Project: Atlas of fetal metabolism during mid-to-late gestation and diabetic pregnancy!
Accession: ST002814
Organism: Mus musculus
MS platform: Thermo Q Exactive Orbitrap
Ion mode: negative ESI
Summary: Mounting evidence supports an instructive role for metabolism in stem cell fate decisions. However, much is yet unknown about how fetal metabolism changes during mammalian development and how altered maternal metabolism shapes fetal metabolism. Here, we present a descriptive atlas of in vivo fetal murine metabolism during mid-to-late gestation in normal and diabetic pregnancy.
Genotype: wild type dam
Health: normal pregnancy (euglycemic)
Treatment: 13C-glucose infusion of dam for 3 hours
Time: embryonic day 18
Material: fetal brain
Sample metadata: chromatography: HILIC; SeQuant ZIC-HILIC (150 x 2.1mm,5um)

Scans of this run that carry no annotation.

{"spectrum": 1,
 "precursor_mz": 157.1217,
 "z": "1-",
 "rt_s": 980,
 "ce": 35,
 "data": [[90.970,100],[157.122,52],[74.992,11],[113.059,8],[78.957,4]]}

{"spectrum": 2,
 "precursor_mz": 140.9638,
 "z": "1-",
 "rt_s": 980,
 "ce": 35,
 "data": [[74.992,100],[75.993,6]]}

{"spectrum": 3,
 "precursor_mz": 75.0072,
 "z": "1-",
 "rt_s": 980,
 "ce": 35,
 "data": [[75.007,100],[72.991,6],[61.513,2]]}

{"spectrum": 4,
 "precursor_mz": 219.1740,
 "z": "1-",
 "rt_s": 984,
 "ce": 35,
 "data": [[219.174,100],[219.089,1],[219.271,1],[219.247,1],[219.219,1]]}

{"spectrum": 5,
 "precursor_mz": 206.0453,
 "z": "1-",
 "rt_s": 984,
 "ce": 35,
 "data": [[166.053,100],[74.992,13],[79.956,9],[188.938,9],[56.994,5]]}

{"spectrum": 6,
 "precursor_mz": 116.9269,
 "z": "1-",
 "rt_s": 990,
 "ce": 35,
 "data": [[116.927,100],[60.992,17],[99.924,15],[73.028,12],[72.968,7],[59.012,2],[74.992,1],[99.007,1]]}

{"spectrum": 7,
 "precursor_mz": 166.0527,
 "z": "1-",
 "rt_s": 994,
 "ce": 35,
 "data": [[166.053,100],[79.956,36],[68.994,10],[122.966,4],[80.963,3],[140.976,3]]}

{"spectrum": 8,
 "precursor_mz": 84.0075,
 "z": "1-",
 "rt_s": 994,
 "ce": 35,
 "data": [[81.098,100],[74.051,94],[72.133,92],[80.641,83]]}

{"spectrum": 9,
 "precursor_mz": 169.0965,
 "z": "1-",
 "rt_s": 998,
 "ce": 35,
 "data": [[169.097,100],[71.012,12],[125.096,11],[142.122,10],[82.028,6]]}

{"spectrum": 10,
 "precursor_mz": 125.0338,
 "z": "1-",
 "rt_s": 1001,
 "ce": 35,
 "data": [[125.034,100],[81.033,85],[99.094,58],[66.955,54],[52.998,44]]}

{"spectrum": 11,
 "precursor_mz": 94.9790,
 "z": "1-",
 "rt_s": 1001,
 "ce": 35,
 "data": [[76.968,100],[94.979,84]]}

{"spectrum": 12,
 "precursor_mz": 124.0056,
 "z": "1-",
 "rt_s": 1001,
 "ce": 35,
 "data": [[124.006,100],[87.924,69],[79.956,49],[91.867,26],[60.004,24],[58.994,23],[54.058,19]]}
